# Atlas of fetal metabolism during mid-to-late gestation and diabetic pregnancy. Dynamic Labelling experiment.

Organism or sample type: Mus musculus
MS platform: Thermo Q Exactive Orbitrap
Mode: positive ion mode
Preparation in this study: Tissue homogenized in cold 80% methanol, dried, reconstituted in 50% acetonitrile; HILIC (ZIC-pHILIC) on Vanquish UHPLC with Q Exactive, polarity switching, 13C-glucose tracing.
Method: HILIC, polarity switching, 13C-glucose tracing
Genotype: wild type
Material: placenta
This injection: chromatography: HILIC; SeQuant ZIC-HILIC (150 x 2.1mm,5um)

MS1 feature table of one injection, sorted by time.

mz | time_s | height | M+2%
150.1120 | 224 | 5.3e4 | -
218.1485 | 224 | 1.4e4 | -
192.1012 | 224 | 1.2e4 | -
330.0578 | 224 | 1.2e4 | -
179.0629 | 224 | 9.6e3 | -
275.0736 | 224 | 8.2e3 | -
162.0212 | 224 | 7.7e3 | -
118.0497 | 224 | 7.5e3 | -
369.0215 | 224 | 5.6e3 | -
112.0993 | 224 | 5.1e3 | -
356.8539 | 224 | 4.6e3 | -
99.0917 | 224 | 4.6e3 | -
294.1533 | 224 | 4.5e3 | -
206.1015 | 227 | 2.6e4 | -
74.0604 | 227 | 2.0e4 | -
114.0619 | 227 | 1.9e4 | -
158.0954 | 227 | 1.2e4 | -
186.0866 | 227 | 1.1e4 | -
171.0620 | 227 | 9.4e3 | -
110.0601 | 227 | 9.0e3 | -
186.0754 | 227 | 8.3e3 | -
244.9318 | 227 | 6.4e3 | -
250.0416 | 230 | 5.5e4 | -
146.1171 | 230 | 4.5e4 | -
161.0915 | 230 | 3.8e4 | -
230.1376 | 230 | 3.7e4 | -
115.0630 | 230 | 3.2e4 | -
217.1171 | 230 | 2.7e4 | -
284.2933 | 230 | 2.5e4 | -
158.0808 | 230 | 2.4e4 | -
113.1090 | 230 | 2.2e4 | -
98.0963 | 230 | 2.1e4 | -
181.0520 | 230 | 2.1e4 | -
144.0802 | 230 | 2.0e4 | -
119.0685 | 230 | 1.9e4 | -
197.9801 | 230 | 1.9e4 | -
215.0935 | 230 | 1.6e4 | -
212.0737 | 230 | 1.5e4 | -
316.0131 | 230 | 1.5e4 | -
417.1958 | 230 | 1.5e4 | -
188.0911 | 230 | 1.4e4 | -
310.1381 | 230 | 1.4e4 | -
203.0805 | 230 | 1.3e4 | -
231.1069 | 230 | 1.3e4 | -
219.1363 | 230 | 1.3e4 | -
162.0131 | 230 | 1.1e4 | -
152.0561 | 230 | 1.1e4 | -
366.2087 | 230 | 9.4e3 | -
215.1017 | 230 | 9.3e3 | -
161.1245 | 230 | 7.4e3 | -
235.1685 | 230 | 7.1e3 | -
100.0394 | 230 | 7.0e3 | -
536.1624 | 230 | 6.6e3 | -
327.0064 | 230 | 6.1e3 | -
219.0966 | 233 | 6.8e4 | 16
226.0811 | 233 | 6.5e4 | -
187.1070 | 233 | 4.4e4 | -
158.1080 | 233 | 3.7e4 | -
159.0646 | 233 | 2.5e4 | -
114.0696 | 233 | 1.6e4 | -
320.0947 | 233 | 1.3e4 | -
110.0713 | 233 | 1.2e4 | -
227.1382 | 233 | 9.0e3 | -
261.2161 | 233 | 8.8e3 | -
163.0414 | 233 | 8.2e3 | -
115.0748 | 233 | 6.6e3 | -
158.1225 | 236 | 7.8e4 | -
158.1259 | 236 | 4.1e4 | -
136.0478 | 236 | 3.8e4 | -
248.0631 | 236 | 3.2e4 | -
158.1056 | 236 | 2.4e4 | -
241.0783 | 236 | 2.2e4 | -
222.1065 | 236 | 2.0e4 | -
114.0704 | 236 | 1.6e4 | -
113.0344 | 236 | 1.4e4 | -
158.1299 | 236 | 1.4e4 | -
202.0703 | 236 | 1.3e4 | -
149.0805 | 236 | 1.2e4 | -
250.8907 | 236 | 1.1e4 | -
289.0392 | 236 | 1.1e4 | -
139.1225 | 236 | 1.1e4 | -
320.2051 | 236 | 1.1e4 | -
188.0535 | 236 | 1.0e4 | -
289.1744 | 236 | 7.0e3 | -
117.0657 | 236 | 6.8e3 | -
106.0499 | 240 | 3.6e4 | -
189.0724 | 240 | 2.8e4 | -
267.1327 | 240 | 2.4e4 | -
159.1141 | 243 | 5.9e4 | -
229.1536 | 243 | 5.8e4 | -
298.1132 | 243 | 3.5e4 | -
255.1327 | 243 | 2.7e4 | -
315.2262 | 243 | 2.3e4 | -
141.1129 | 243 | 2.1e4 | -
191.1017 | 243 | 1.8e4 | -
156.0764 | 243 | 1.1e4 | -
230.2468 | 243 | 7.7e3 | -
290.2675 | 243 | 7.1e3 | -
148.0599 | 246 | 6.2e4 | -
172.0595 | 246 | 2.9e4 | -
295.0649 | 246 | 2.6e4 | -
264.1688 | 246 | 2.2e4 | -
160.0242 | 246 | 1.8e4 | -
152.0467 | 246 | 1.7e4 | -
601.3311 | 246 | 1.7e4 | -
119.0350 | 246 | 1.6e4 | -
88.0396 | 246 | 1.2e4 | -
189.0863 | 249 | 5.2e4 | -
268.1392 | 249 | 2.7e4 | -
212.1027 | 249 | 2.3e4 | -
148.0964 | 249 | 2.0e4 | -
312.0026 | 249 | 1.9e4 | -
110.0349 | 249 | 1.5e4 | -
269.0732 | 249 | 1.1e4 | -
166.0467 | 253 | 4.8e4 | -
163.0726 | 253 | 3.9e4 | -
171.0760 | 253 | 3.8e4 | -
144.1194 | 253 | 3.5e4 | -
213.1224 | 253 | 3.1e4 | -
163.0860 | 253 | 2.9e4 | -
120.0442 | 253 | 2.8e4 | -
282.0286 | 253 | 2.0e4 | -
227.1130 | 253 | 1.7e4 | -
194.0473 | 253 | 1.4e4 | -
231.0729 | 256 | 7.1e4 | -
146.0594 | 256 | 5.5e4 | -
216.0573 | 256 | 5.5e4 | -
300.2884 | 256 | 5.1e4 | -
94.0653 | 256 | 4.4e4 | -
132.1061 | 256 | 3.7e4 | -
252.0471 | 256 | 3.6e4 | -
445.1627 | 256 | 3.2e4 | -
129.0655 | 256 | 2.9e4 | -
132.0962 | 256 | 2.9e4 | -
133.0984 | 256 | 2.8e4 | -
253.0548 | 256 | 2.2e4 | -
98.0965 | 256 | 2.0e4 | -
176.0652 | 259 | 8.0e4 | -
139.0497 | 259 | 6.1e4 | -
174.1118 | 259 | 5.0e4 | -
287.1951 | 259 | 4.7e4 | -
157.0603 | 259 | 4.2e4 | -
256.0956 | 259 | 4.2e4 | -
113.1090 | 259 | 1.9e4 | -
173.0916 | 259 | 1.7e4 | -
219.1691 | 263 | 3.9e4 | -
180.1013 | 263 | 2.3e4 | -
84.0805 | 266 | 5.5e4 | -
102.0549 | 269 | 8.0e4 | -
347.2158 | 269 | 7.8e4 | -
194.0216 | 269 | 6.4e4 | -
438.2787 | 281 | 8.1e4 | -
178.1221 | 281 | 6.0e4 | -
112.1141 | 294 | 6.5e4 | -
84.9115 | 303 | 4.6e4 | -
244.0781 | 303 | 4.0e4 | -
275.1588 | 306 | 7.1e4 | -
155.0421 | 306 | 6.1e4 | -
147.0469 | 306 | 4.6e4 | -
245.1849 | 306 | 4.1e4 | -
365.2053 | 306 | 3.1e4 | -
94.9298 | 309 | 6.7e4 | -
282.2778 | 309 | 6.0e4 | -
217.0675 | 309 | 4.8e4 | -
138.0489 | 309 | 4.8e4 | -
112.1077 | 309 | 2.3e4 | -
230.1375 | 309 | 1.8e4 | -
168.0649 | 309 | 1.7e4 | -
183.0427 | 309 | 1.5e4 | -
236.0718 | 309 | 1.2e4 | -
256.2622 | 309 | 8.3e3 | -
260.0519 | 313 | 6.7e4 | -
186.0754 | 313 | 4.6e4 | -
144.9817 | 313 | 3.5e4 | -
172.1155 | 313 | 2.9e4 | -
109.0761 | 313 | 2.8e4 | -
222.0962 | 313 | 2.5e4 | -
212.1027 | 313 | 2.5e4 | -
162.0496 | 313 | 2.0e4 | -
99.0554 | 313 | 1.3e4 | -
272.0784 | 313 | 1.3e4 | -
218.0155 | 313 | 1.2e4 | -
186.2211 | 313 | 1.2e4 | -
339.9529 | 313 | 9.0e3 | -
143.0392 | 313 | 8.5e3 | -
132.0651 | 313 | 7.7e3 | -
192.0738 | 313 | 7.2e3 | -
405.9243 | 313 | 7.1e3 | -
290.2672 | 313 | 6.5e3 | -
180.0779 | 313 | 6.2e3 | -
88.0396 | 313 | 4.6e3 | -
96.0446 | 313 | 3.9e3 | -
233.0413 | 316 | 5.3e4 | -
244.0917 | 316 | 3.8e4 | -
213.0936 | 316 | 2.5e4 | -
245.0756 | 316 | 2.2e4 | -
267.0574 | 316 | 1.9e4 | -
283.0314 | 316 | 1.9e4 | -
96.0810 | 316 | 1.3e4 | -
159.0647 | 316 | 8.7e3 | -
125.0959 | 316 | 8.4e3 | -
193.9974 | 316 | 8.2e3 | -
80.0498 | 316 | 8.0e3 | -
233.9897 | 316 | 6.4e3 | -
360.1534 | 316 | 6.0e3 | -
141.1017 | 316 | 5.0e3 | -
153.0904 | 316 | 5.0e3 | -
284.8363 | 316 | 5.0e3 | -
125.0817 | 316 | 5.0e3 | -
239.1379 | 319 | 6.8e4 | -
136.0753 | 319 | 6.1e4 | -
204.1331 | 319 | 4.7e4 | -
126.0659 | 319 | 4.7e4 | -
786.1612 | 319 | 4.2e4 | -
212.0837 | 319 | 3.7e4 | -
212.0858 | 319 | 3.0e4 | -
282.8382 | 319 | 2.0e4 | -
258.1074 | 319 | 1.8e4 | -
200.8931 | 319 | 1.7e4 | -
146.9799 | 319 | 1.7e4 | -
194.1168 | 319 | 1.6e4 | -
302.1583 | 319 | 1.5e4 | -
126.0215 | 319 | 1.5e4 | -
353.2053 | 319 | 1.5e4 | -
209.0548 | 319 | 1.5e4 | -
298.8121 | 319 | 1.4e4 | -
322.8304 | 319 | 1.4e4 | -
205.0999 | 319 | 1.4e4 | -
228.0055 | 319 | 1.4e4 | -
243.9797 | 319 | 1.3e4 | -
144.1378 | 319 | 1.2e4 | -
216.8670 | 319 | 1.1e4 | -
218.1013 | 319 | 9.0e3 | -
193.0940 | 319 | 8.8e3 | -
338.8044 | 319 | 8.8e3 | -
237.1948 | 319 | 6.9e3 | -
187.1070 | 319 | 6.0e3 | -
230.1129 | 319 | 5.5e3 | -
85.0763 | 319 | 5.4e3 | -
146.1170 | 323 | 6.9e4 | -
162.8989 | 323 | 3.9e4 | -
180.1012 | 323 | 2.8e4 | -
174.0381 | 323 | 1.8e4 | -
138.9189 | 323 | 1.3e4 | -
260.1955 | 323 | 1.2e4 | -
274.1382 | 323 | 7.6e3 | -
198.9221 | 323 | 5.9e3 | -
137.0957 | 323 | 5.5e3 | -
97.0649 | 323 | 5.3e3 | -
178.8728 | 326 | 3.0e4 | -
192.0099 | 326 | 1.1e4 | -
116.1069 | 326 | 7.6e3 | -
122.0808 | 326 | 6.1e3 | -
123.1167 | 326 | 5.6e3 | -
290.1583 | 330 | 6.7e4 | -
278.0637 | 330 | 4.8e4 | -
196.0961 | 330 | 3.8e4 | -
204.0275 | 330 | 3.6e4 | -
84.0811 | 330 | 3.6e4 | -
91.0544 | 330 | 1.9e4 | -
112.1173 | 330 | 1.1e4 | -
122.0598 | 330 | 6.7e3 | -
177.0539 | 330 | 6.4e3 | -
257.9916 | 333 | 4.5e4 | -
242.0179 | 333 | 4.3e4 | -
121.0644 | 333 | 3.5e4 | -
288.2016 | 333 | 3.0e4 | -
273.0470 | 333 | 2.9e4 | -
226.0441 | 333 | 2.1e4 | -
198.1230 | 333 | 1.8e4 | -
113.1092 | 333 | 1.8e4 | -
270.1184 | 333 | 1.5e4 | -
95.0494 | 333 | 1.4e4 | -
188.0535 | 333 | 1.2e4 | -
155.0810 | 333 | 1.2e4 | -
109.0647 | 333 | 9.4e3 | -
108.0807 | 333 | 7.6e3 | -
95.0857 | 336 | 7.3e4 | -
90.0916 | 336 | 4.8e4 | -
338.3400 | 336 | 3.9e4 | -
209.0679 | 336 | 3.9e4 | -
237.1425 | 336 | 3.8e4 | -
95.0606 | 336 | 3.5e4 | -
109.1013 | 336 | 3.2e4 | -
116.0621 | 336 | 2.9e4 | -
215.1382 | 336 | 2.8e4 | -
227.0783 | 336 | 2.7e4 | -
313.1417 | 336 | 2.6e4 | -
130.0495 | 336 | 2.3e4 | -
86.9089 | 336 | 2.3e4 | -
204.0083 | 336 | 2.3e4 | -
262.0675 | 336 | 2.2e4 | -
279.0920 | 336 | 2.1e4 | -
107.0704 | 336 | 2.0e4 | -
199.1799 | 336 | 2.0e4 | -
86.0603 | 336 | 2.0e4 | -
198.0881 | 336 | 1.9e4 | -
228.0528 | 336 | 1.9e4 | -
304.7411 | 336 | 1.9e4 | -
249.1072 | 336 | 1.6e4 | -
308.0082 | 336 | 1.4e4 | -
128.1068 | 336 | 1.3e4 | -
172.1518 | 336 | 1.3e4 | -
110.0601 | 336 | 1.2e4 | -
96.0891 | 336 | 1.2e4 | -
268.0876 | 336 | 1.2e4 | -
123.0802 | 336 | 1.1e4 | -
433.3290 | 336 | 1.0e4 | -
259.1277 | 336 | 9.8e3 | -
262.0900 | 336 | 9.4e3 | -
89.0599 | 336 | 9.1e3 | -
175.0895 | 336 | 8.2e3 | -
187.1259 | 336 | 8.1e3 | -
113.0707 | 336 | 6.5e3 | -
169.0350 | 340 | 7.4e4 | -
161.0915 | 340 | 6.7e4 | -
229.1173 | 340 | 6.0e4 | -
144.0651 | 340 | 4.1e4 | -
126.0910 | 340 | 2.9e4 | -
116.0581 | 340 | 2.7e4 | -
112.1080 | 340 | 2.5e4 | -
247.1278 | 340 | 2.2e4 | -
125.1069 | 340 | 1.8e4 | -
318.8783 | 340 | 1.8e4 | -
156.1015 | 340 | 1.5e4 | -
318.7179 | 340 | 1.4e4 | -
111.1170 | 340 | 1.1e4 | -
242.1568 | 340 | 1.1e4 | -
391.2821 | 340 | 1.1e4 | -
222.1115 | 340 | 6.4e3 | -
366.2086 | 340 | 6.1e3 | -
154.0260 | 343 | 8.0e4 | -
147.0218 | 343 | 7.6e4 | -
137.0454 | 343 | 7.4e4 | -
134.0809 | 343 | 6.7e4 | -
98.9189 | 343 | 6.5e4 | -
86.0967 | 343 | 4.6e4 | -
327.1570 | 343 | 4.5e4 | -
213.0150 | 343 | 4.4e4 | -
230.1322 | 343 | 4.1e4 | -
202.1793 | 343 | 3.8e4 | -
262.1637 | 343 | 3.5e4 | -
261.1796 | 343 | 3.3e4 | -
170.1169 | 343 | 3.1e4 | -
277.0937 | 343 | 3.1e4 | -
157.0966 | 343 | 2.6e4 | -
141.1130 | 343 | 2.6e4 | -
320.7155 | 343 | 2.6e4 | -
188.8250 | 343 | 2.4e4 | -
184.1325 | 343 | 2.2e4 | -
145.0491 | 343 | 2.0e4 | -
135.1011 | 343 | 2.0e4 | -
260.7596 | 343 | 2.0e4 | -
150.0578 | 343 | 1.6e4 | -
228.1948 | 343 | 1.6e4 | -
206.1016 | 343 | 1.6e4 | -
98.9843 | 343 | 1.6e4 | -
114.1188 | 343 | 1.5e4 | -
322.7127 | 343 | 1.4e4 | -
255.0897 | 343 | 1.3e4 | -
192.0495 | 343 | 1.3e4 | -
179.1253 | 343 | 9.7e3 | -
264.7539 | 343 | 9.4e3 | -
140.0677 | 346 | 6.2e4 | -
116.0642 | 346 | 4.2e4 | -
285.0122 | 346 | 3.6e4 | -
218.1378 | 346 | 3.4e4 | -
116.0563 | 346 | 2.9e4 | -
173.0204 | 346 | 2.6e4 | -
306.0795 | 346 | 2.4e4 | -
344.0895 | 346 | 1.4e4 | -
98.0602 | 346 | 1.3e4 | -
258.1326 | 346 | 1.2e4 | -
286.1381 | 346 | 1.2e4 | -
100.0395 | 346 | 7.6e3 | -
128.0702 | 349 | 2.9e4 | -
191.9814 | 349 | 2.7e4 | -
267.1361 | 353 | 3.4e4 | -
112.0756 | 356 | 6.5e4 | -
100.1116 | 370 | 5.8e4 | -
83.0467 | 376 | 5.8e4 | -
209.0677 | 382 | 7.7e4 | -
272.9176 | 385 | 4.5e4 | -
192.1222 | 388 | 6.4e4 | -
90.0916 | 388 | 5.5e4 | -
229.1174 | 388 | 4.8e4 | -
174.9304 | 388 | 4.6e4 | -
160.0965 | 388 | 4.0e4 | -
192.0496 | 388 | 3.7e4 | -
172.1327 | 388 | 3.3e4 | -
111.0683 | 388 | 2.7e4 | -
300.8102 | 391 | 6.6e4 | -
231.9877 | 391 | 6.2e4 | -
376.7862 | 391 | 5.6e4 | -
221.0414 | 391 | 4.7e4 | -
282.8384 | 391 | 4.7e4 | -
309.1278 | 391 | 3.6e4 | -
200.8930 | 391 | 2.9e4 | -
111.0553 | 391 | 2.9e4 | -
514.6977 | 391 | 2.4e4 | -
